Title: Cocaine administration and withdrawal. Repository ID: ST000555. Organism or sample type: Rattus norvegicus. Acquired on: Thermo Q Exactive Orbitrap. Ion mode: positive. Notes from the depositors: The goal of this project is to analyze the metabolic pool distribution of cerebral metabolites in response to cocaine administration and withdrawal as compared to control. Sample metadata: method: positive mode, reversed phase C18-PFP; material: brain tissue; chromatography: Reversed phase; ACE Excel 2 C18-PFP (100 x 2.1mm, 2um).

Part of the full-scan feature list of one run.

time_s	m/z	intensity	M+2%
166	840.4	3.2e4	-
166	498.8	2.9e4	-
166	618.4	9.9e4	-
166	824.3	5.4e4	-
166	165.1	5.0e4	-
166	655.1	5.0e4	-
166	339.3	3.8e4	-
166	792.2	3.2e4	-
166	743.9	3.2e4	-
166	396.6	3.2e4	-
166	518.2	3.1e4	-
166	550.4	2.7e4	-
167	171.2	6.9e4	-
167	594.3	4.8e4	-
167	238.1	9.1e4	-
167	642.9	7.4e4	-
167	240.2	3.8e4	-
167	332.2	3.5e4	-
167	493.5	8.5e4	-
167	473.1	8.4e4	-
167	334.2	4.1e4	-
167	561.2	3.1e4	-
168	619.7	8.9e4	-
168	323.2	8.1e4	-
168	697.2	4.9e4	-
168	561.6	4.1e4	-
168	860.4	2.7e4	-
168	985.7	9.1e4	22
168	536.1	9.1e4	-
168	803.3	5.2e4	-
168	873.0	5.1e4	-
168	752.4	4.9e4	-
168	982.5	4.7e4	-
168	622.9	4.2e4	-
168	714.4	4.1e4	-
168	563.7	4.0e4	-
168	630.0	3.5e4	-
168	751.0	3.3e4	-
168	830.6	3.2e4	-
168	945.1	3.0e4	-
